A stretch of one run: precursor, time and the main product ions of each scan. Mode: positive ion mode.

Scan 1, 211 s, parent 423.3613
199.0599 15
244.9906 12
273.1012 13
290.1470 26
305.1659 25
313.2093 11
317.1699 17
321.9282 11
326.1781 22
333.0616 16
335.0844 17
336.1734 15
339.0533 15
349.3029 12
351.7745 13
358.8625 21
365.0548 22
369.2113 10
377.9198 15
379.0873 100
380.0927 33
380.2445 16
381.0566 13
385.2883 17
386.7721 17
395.0322 12
399.1267 28
400.3679 49
401.2023 20
403.3878 25
403.9967 13
404.1601 29
405.1489 36
406.1446 37
407.3091 14
414.1467 16

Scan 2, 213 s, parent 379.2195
177.8034 56
178.0907 34
184.8655 39
187.0531 44
190.0532 41
191.0218 38
197.0732 60
239.0161 66
242.9903 36
244.9456 79
245.2000 37
249.9979 45
251.0623 83
252.0412 90
253.1959 70
262.0757 35
274.0569 38
275.0841 48
293.1946 85
299.0842 40
305.0532 41
309.1236 100
322.1780 36
331.9705 40
334.1778 57
337.0942 54
352.1155 46
354.6777 53
357.1160 45
359.0082 47
361.0049 63
362.1754 43
362.3695 73
362.8972 62
363.9681 39
376.2892 41

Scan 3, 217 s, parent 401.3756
133.0731 100
145.0514 65
147.0372 9
150.8656 5
163.0626 18
164.1407 5
170.9822 10
177.0416 51
188.9937 39
195.0569 43
196.0941 5
207.0455 42
215.0519 36
221.1107 8
225.0378 8
233.0183 8
234.9595 5
239.1610 23
240.0123 6
251.0745 66
252.1188 5
261.0219 7
268.9970 9
295.1722 39
296.0147 6
313.1563 51
314.1350 8
339.1392 26
342.0624 7
345.0845 4
352.8971 5
353.2737 5
357.1424 66
358.2601 11
378.6635 6
383.1124 27

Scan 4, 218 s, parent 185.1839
111.0830 8
121.1132 43
122.9883 8
136.1773 7
139.1158 43
141.0408 100
142.0181 31
143.1416 8
148.9889 6
159.9434 41
163.0840 11

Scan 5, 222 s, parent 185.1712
107.1053 3
139.0744 48
140.9904 69
141.9275 100
154.9590 41
159.7989 7
167.0755 94

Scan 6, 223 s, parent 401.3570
133.0792 100
134.1278 7
145.0397 45
147.0164 4
153.0366 3
163.0879 6
171.0403 14
177.0495 38
188.9753 28
189.1408 3
195.0867 27
207.0390 24
207.1730 3
208.0365 3
215.0909 25
216.0674 4
221.0258 10
231.0372 3
233.0054 3
239.1054 23
251.0806 43
252.0304 3
269.0943 5
283.0862 4
295.1159 33
296.1751 5
313.1348 36
314.0674 10
323.9496 3
339.1669 11
357.1681 41
358.1039 4
367.0162 3
382.1170 4
383.1755 20
385.2818 3

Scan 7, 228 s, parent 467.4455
152.9903 6
180.1787 5
199.0871 5
240.9906 7
242.9917 5
261.0844 5
273.2097 11
294.1780 6
305.7087 5
306.0620 5
337.1673 7
349.2405 9
352.9595 7
371.0218 6
377.8345 5
379.1240 13
380.1716 9
393.0222 11
405.0873 13
410.0177 6
419.1774 9
420.7719 5
421.0565 11
423.2061 100
424.2718 5
426.7448 7
431.0734 8
433.2093 8
435.1174 7
447.3642 5
448.1312 19
449.1610 13
449.3993 6
450.0982 9
450.3513 8
465.1895 6

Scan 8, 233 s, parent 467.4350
192.8292 3
197.1112 4
211.0841 23
212.0096 15
213.1773 12
215.1465 22
232.2408 16
233.0526 22
236.1469 88
243.0800 42
243.9286 10
274.9269 5
275.2704 20
276.9264 20
282.2390 11
303.1741 58
317.0511 28
323.2672 3
336.1157 24
361.0532 30
362.1781 35
373.9282 52
379.2096 9
380.0849 44
381.1780 22
381.9909 27
405.3036 14
419.1152 18
423.0735 100
424.1635 48
447.8810 14
449.1317 65
450.1507 28
451.3032 36
456.2757 14

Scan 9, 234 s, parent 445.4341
133.0641 100
145.0551 71
146.1675 10
151.0518 7
171.1147 9
177.0819 58
179.0578 5
189.0080 54
195.0642 29
207.0332 30
215.0725 45
216.0530 5
221.0118 8
233.0331 11
239.0742 52
251.0885 59
252.0847 7
259.1566 4
265.0989 4
270.1179 4
283.1026 17
295.0747 36
295.2934 14
296.0328 4
313.0603 16
338.8597 5
339.1260 31
340.1933 5
357.1659 95
358.1069 17
383.2061 12
401.1816 59
402.2204 17
407.9926 6
427.1192 23
440.2719 4

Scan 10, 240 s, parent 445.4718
131.0381 15
133.0571 98
134.0863 10
145.0431 43
171.0523 13
176.1337 6
177.0861 64
189.0493 47
195.0620 20
207.0288 18
215.0258 35
221.0219 47
232.9892 12
239.1120 49
250.8280 16
251.0779 44
252.0984 7
259.0463 11
265.0888 6
269.0523 7
295.1049 35
296.1248 6
313.0861 6
327.1530 6
328.0680 7
339.1381 18
353.9935 6
357.1717 49
383.1417 21
384.1967 6
401.1526 100
402.1480 10
412.3281 6
413.7411 5
427.2080 28
428.1918 6

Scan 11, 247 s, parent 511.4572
166.9593 6
171.0829 4
212.9864 2
243.1466 2
257.1143 5
273.0223 14
287.2392 3
336.0199 5
363.9889 3
380.3028 7
405.3037 10
407.0217 9
422.9795 22
423.2193 14
449.2610 22
450.1874 10
467.0971 100
467.3130 64
468.1838 27
468.3743 18
469.0215 8
474.0844 5
476.8952 3
477.2108 8
492.8972 12
493.1920 25
495.1170 17

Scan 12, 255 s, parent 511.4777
192.0214 9
198.9278 7
222.9905 8
230.1155 39
231.0515 4
252.9590 11
260.8801 31
272.0839 14
273.0244 12
279.1779 9
291.0221 24
297.2092 20
317.0484 3
321.0223 11
322.1461 11
361.0862 7
361.9594 11
365.0829 4
375.2715 5
379.1661 4
395.9906 8
405.2722 39
423.1725 7
425.0221 12
443.4279 10
449.1381 55
450.1799 49
467.1715 100
468.2024 12
469.1772 5
487.8054 22
492.2090 8
493.1896 75

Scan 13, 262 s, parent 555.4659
261.1551 24
287.0842 32
305.1087 30
317.2603 9
346.1468 5
361.0851 23
362.1847 13
380.2404 8
393.3969 5
423.1812 22
424.1456 6
448.8658 15
449.0398 12
455.2724 5
467.1042 5
468.1782 27
485.6778 14
491.0844 14
492.2411 26
493.0028 18
493.1507 14
493.3861 4
494.2094 8
495.2733 15
501.1155 7
502.1773 8
508.7034 10
510.1163 7
510.8660 9
511.1878 100
512.2406 13
512.4694 8
517.8196 49
525.9592 14
537.1672 23
538.2408 3

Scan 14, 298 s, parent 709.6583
215.0276 25
233.0707 25
239.1179 31
259.0659 47
283.0932 21
321.0197 22
339.1972 20
350.8976 20
383.1594 63
424.0530 25
428.1583 19
438.9906 26
445.2097 22
447.0766 23
471.1698 47
489.1834 23
515.1537 21
546.9906 26
558.9744 21
559.2472 26
577.0426 32
577.9908 31
603.1925 22
611.1494 19
621.2195 57
646.1196 54
646.9800 48
661.0013 27
663.0189 20
664.0789 31
665.2574 100
672.0280 62
675.1127 40
677.0846 20
690.2901 20
691.9827 32

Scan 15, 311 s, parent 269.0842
105.1167 3
111.1240 11
121.1079 3
123.1278 3
131.0785 5
139.0694 9
141.0662 44
141.9285 2
147.0760 5
149.0631 4
163.0685 4
165.0728 17
167.0796 4
173.0560 4
174.1201 6
175.0915 10
177.0736 5
179.0631 10
181.0603 14
189.1119 2
191.1050 5
193.0735 6
195.0479 7
201.0845 3
205.0978 9
207.0842 70
208.1181 5
209.0806 70
219.0617 29
224.0459 4
225.0815 55
233.0723 37
237.0556 5
249.0441 4
251.0819 100
252.0275 3

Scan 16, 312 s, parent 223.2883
135.0128 2
145.0374 9
147.0806 8
151.0701 5
161.0541 4
172.9685 6
177.0395 15
179.0630 30
181.0748 8
191.0063 21
205.0370 100

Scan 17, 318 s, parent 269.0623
111.0942 7
131.0997 4
139.0290 11
141.0378 37
147.0494 3
149.1353 4
151.0483 3
163.0529 4
165.0537 19
173.0619 4
174.0529 5
175.0515 7
177.0880 8
179.0690 6
181.0789 6
183.1357 2
189.1215 3
193.0247 2
195.0770 8
201.0884 4
203.0150 4
205.1044 10
207.0490 61
208.0977 5
209.0653 63
219.0772 21
221.1403 5
223.0835 9
224.0296 7
225.0850 47
233.1042 34
237.0948 13
238.1362 3
249.0942 16
251.0672 100
252.1196 4

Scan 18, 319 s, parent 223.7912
113.0651 6
119.1073 8
132.0842 2
137.0757 4
139.0058 7
145.1717 4
147.0318 15
149.0574 6
151.0623 5
152.0701 7
161.0569 5
162.1657 3
163.0958 5
165.0601 25
173.0664 6
175.0319 6
177.0215 2
179.0470 35
181.0599 14
183.0091 9
190.9448 17
191.1851 3
191.8708 2
193.1128 7
195.0590 4
202.1156 3
203.0628 3
205.0266 100
206.0618 6
207.0121 18
207.1622 6
207.9565 6

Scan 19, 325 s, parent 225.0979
105.0807 15
107.0375 2
109.0824 6
111.0582 11
113.0452 18
117.1468 3
123.0741 8
132.9792 2
135.0841 2
137.0813 24
139.0119 14
145.0470 7
145.9865 6
147.0270 25
151.0252 5
152.1160 4
161.0731 4
164.0483 4
165.0775 57
167.0974 7
169.0262 8
173.0356 4
175.0836 13
177.1171 3
178.1340 5
179.0703 72
181.0767 17
183.0624 4
188.9333 4
191.0403 14
192.0124 5
192.9769 6
195.0530 4
205.0520 95
206.0748 13
207.0516 100

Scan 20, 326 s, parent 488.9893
145.0974 3
177.0967 4
215.0908 3
253.0348 3
255.0473 79
256.0985 8
267.1586 2
270.9693 3
311.0671 3
313.0143 3
371.0838 100
372.0646 18
373.1587 2
383.1190 4
399.1410 2
430.1005 2
433.1634 3
435.1550 2
439.0553 2
445.2751 3
451.2215 5
453.1435 6
454.1652 2
455.5218 2
469.2299 13
470.0815 4
470.2942 3
471.2247 8
472.1774 3

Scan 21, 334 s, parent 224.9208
105.0500 6
109.1329 9
111.0165 5
113.0802 6
119.1469 5
131.0840 3
132.9607 3
135.0214 3
137.0748 11
145.0823 9
147.0763 23
149.1069 4
153.0271 6
160.9810 4
164.0215 5
165.1929 13
166.9681 6
169.0479 8
172.9793 8
174.0840 5
175.0831 14
177.1395 16
179.0989 63
180.0220 3
181.0314 40
183.0370 4
190.8956 13
190.9898 2
195.1520 3
205.0388 100
206.0639 15
207.0706 31
207.2530 6

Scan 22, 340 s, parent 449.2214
153.0428 2
189.0652 3
231.0379 14
249.0265 21
250.0108 3
289.0245 5
331.0704 100
332.0476 11
348.3373 3
349.0396 20
389.1416 11
390.1207 3
431.1340 11
432.1029 3

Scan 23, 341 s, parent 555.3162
287.1718 5
288.0217 4
289.0278 42
289.9507 4
292.1155 5
306.0532 5
318.0219 5
319.0569 4
360.9483 6
370.0619 5
379.1704 3
388.1801 5
389.0334 4
409.2218 4
412.1652 7
419.9292 5
420.8430 6
424.8655 6
426.9334 6
449.1369 8
463.9916 4
478.0539 6
480.8974 5
482.1061 3
503.6781 4
509.3380 4
511.3402 100
518.5240 3
523.1467 4
525.0599 6
526.9896 5
536.1481 9
537.1876 17
538.3176 7
545.1498 3
545.9869 3

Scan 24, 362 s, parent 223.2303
111.0084 4
135.0220 3
139.0485 3
145.0305 9
147.0453 3
153.0844 6
163.0531 3
173.1545 4
177.0446 5
178.2068 2
179.0797 17
181.0280 100
189.9593 4
192.1176 2
201.1156 4
203.0623 4
205.0763 14

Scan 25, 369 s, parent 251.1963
139.0330 81
145.0584 7
149.0602 2
157.1320 3
173.0924 5
174.1193 3
177.1039 7
189.0974 9
191.0158 3
205.0742 33
207.1029 3
221.0986 13
233.0592 100
234.0822 2

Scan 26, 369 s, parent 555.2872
245.2728 3
245.9776 3
273.0937 66
274.0764 7
274.9937 3
287.9777 5
289.0464 4
295.1447 3
304.0822 3
305.0686 100
306.1309 10
318.1469 2
320.9465 16
322.0117 3
323.7501 3
327.0222 4
347.2429 3
387.0331 2
431.0542 6
454.7417 4
455.1989 4
459.9970 4
471.0115 4
476.2364 2
478.9805 2
491.0085 2
496.0524 2
511.2983 23
518.1004 4
534.1177 2
535.9899 6
536.1632 3
537.1643 6
539.0145 10
539.5724 4
546.4296 4

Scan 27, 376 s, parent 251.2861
111.0767 23
117.1465 4
131.0848 6
133.0263 6
135.0337 8
137.0951 6
139.0437 100
141.0719 7
145.1730 7
147.0597 4
149.0804 13
150.9773 6
161.0776 16
163.0256 11
167.0286 54
168.0390 65
169.0470 11
173.0016 8
174.1210 4
175.0242 3
175.9821 3
177.0678 15
180.9216 7
181.0770 4
190.0642 4
191.0604 16
193.0159 11
205.0279 10
205.1336 3
206.0533 3
208.0846 15
209.0817 85
219.0686 3
230.9618 4
233.0139 31
235.8697 7

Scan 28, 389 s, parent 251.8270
139.0213 21
145.1298 3
155.0214 2
167.0493 4
168.0628 3
173.0972 4
174.1274 3
177.0714 7
191.1707 2
205.0805 27
206.0777 3
209.0643 16
233.0960 100
234.0700 10

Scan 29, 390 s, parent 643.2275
219.1050 4
237.0091 5
238.0948 4
273.0771 5
353.0453 7
354.0723 3
377.2951 3
380.1176 21
381.1282 4
382.1073 13
383.1122 4
392.1691 8
438.1630 10
439.1459 4
462.2093 3
466.0795 3
467.1251 3
498.1369 100
499.1184 23
500.2093 3
525.1049 37
526.1107 13
545.1996 4
556.1069 3
556.3047 3
563.0791 5
579.0934 5
581.1042 8
583.1478 16
584.1240 3
588.1760 3
599.2281 12
600.1182 4
611.1293 7
623.1604 3
624.1644 9

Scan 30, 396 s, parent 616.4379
237.0202 3
295.0239 3
322.0469 2
353.0952 24
354.1108 2
355.1163 12
380.1117 8
382.1060 10
411.1537 2
438.2006 2
440.1620 9
471.1521 42
472.1695 6
473.1542 2
498.1492 100
499.1332 29
500.1011 4
554.1062 3
556.1505 8
597.0870 3

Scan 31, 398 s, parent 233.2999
107.0842 3
123.0690 8
132.8967 3
139.0145 9
145.0678 44
147.0473 4
149.1134 2
151.0530 3
155.0459 8
157.0083 5
159.1622 9
163.0876 6
173.0882 71
174.0553 7
176.9709 4
179.1200 4
187.1113 15
188.9543 6
190.1721 2
191.0610 36
201.0453 59
205.0655 100
213.1281 3
215.1335 13
215.9905 6
218.9717 2

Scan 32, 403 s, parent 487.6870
165.0087 3
173.0510 4
207.0759 4
213.0667 3
239.0424 4
249.1179 3
275.0244 5
287.1031 4
295.0901 3
315.1449 4
316.1703 3
329.0188 3
331.0761 4
341.1394 5
347.1662 6
353.1115 3
355.2147 4
357.1901 10
363.1351 4
371.2082 4
385.1421 11
397.1767 4
399.2254 5
403.2317 9
410.1414 4
411.1933 4
415.0914 5
417.1594 7
418.1941 4
433.1982 10
451.2270 23
452.1335 6
453.2376 5
469.2082 100
470.2213 24
471.2083 18

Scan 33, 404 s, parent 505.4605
175.1086 4
215.1174 3
233.0782 4
239.0130 3
247.0523 3
265.1710 5
287.1674 3
297.0940 4
325.1103 4
345.2501 3
347.1129 4
363.0799 4
365.1348 5
375.0670 3
380.8350 4
385.0763 5
389.1523 5
393.0764 4
401.0290 8
402.1366 4
403.2534 4
421.0902 41
422.1677 12
423.1866 5
425.1839 4
435.1538 4
451.1499 11
452.1757 4
453.2668 5
469.2503 25
470.1721 8
471.2512 6
487.2135 100
488.2598 24
489.1978 43
490.1781 6

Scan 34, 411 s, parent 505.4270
233.0528 4
251.0468 5
257.0926 6
259.2308 4
269.1524 3
277.0314 5
295.1149 4
296.7618 4
317.2401 4
321.0884 3
331.1111 3
347.1474 6
359.1295 5
365.0843 3
367.0951 3
378.0846 5
396.1767 5
399.1775 3
401.1530 5
409.2477 3
417.0590 5
421.1765 7
435.1217 4
451.2097 13
452.2187 5
453.2067 3
459.3194 3
469.2235 33
470.1999 8
470.8693 3
486.2435 9
487.1910 61
488.1851 12
488.3262 3
489.2050 100
490.2001 15

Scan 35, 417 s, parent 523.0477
271.0817 18
273.0706 100
274.0858 11
311.1418 7
317.0220 4
325.0064 4
329.2028 5
347.0914 4
353.1411 4
357.1424 4
375.1168 7
377.1754 4
393.1296 15
399.1469 5
405.1597 6
409.1238 6
423.1829 4
433.2304 4
443.1773 7
444.4504 6
447.2718 4
449.2218 6
451.2222 9
469.1968 17
470.1747 7
479.0753 4
485.1817 14
486.1372 4
487.1642 42
488.1843 11
493.1548 4
503.1389 39
503.9957 9
504.2280 9
505.1629 84
506.1945 26

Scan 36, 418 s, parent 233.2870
119.1335 2
123.0286 3
131.0387 6
133.1659 4
139.0128 3
141.9903 2
145.0955 41
146.9724 7
149.1026 5
157.0863 5
159.0990 7
160.9999 5
163.1107 11
173.0571 100
174.0899 12
177.0836 9
186.9585 3
189.0718 9
190.1397 3
191.0391 54
201.0488 66
205.0576 96
213.1139 5
215.0609 7
218.0531 3
219.0185 6

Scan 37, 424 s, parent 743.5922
337.0945 10
453.1507 20
454.1909 3
480.1805 5
481.1382 2
482.1540 15
483.1535 4
598.1561 100
599.1389 31
600.1322 7
625.1215 8
626.1873 3

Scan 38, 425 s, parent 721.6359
358.1201 2
503.1033 4
576.1950 15
577.2437 5
603.1904 100
604.1554 27
605.1644 3
621.1752 13
622.1978 3
693.2668 7
703.1864 3

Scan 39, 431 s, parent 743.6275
337.1015 9
338.1111 3
438.1303 2
453.1390 24
454.1219 6
480.1349 7
482.1472 23
483.1811 3
598.1916 100
599.1479 31
600.1673 8
625.1661 9
626.1100 3

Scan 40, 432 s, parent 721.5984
358.0603 2
503.0746 3
576.1856 14
577.2097 5
603.1788 100
604.1794 29
621.1491 13
622.1205 2
693.2695 10
703.2216 7

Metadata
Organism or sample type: Fungi
Acquired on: amaZon X
Preparation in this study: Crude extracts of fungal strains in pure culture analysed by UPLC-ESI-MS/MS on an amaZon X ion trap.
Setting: root endosphere isolate
Method: UPLC-ESI-MS/MS, amaZon X
Material: crude extract of pure fungal culture
Project: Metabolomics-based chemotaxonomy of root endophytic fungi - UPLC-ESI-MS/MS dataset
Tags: Endophytes, Fungi
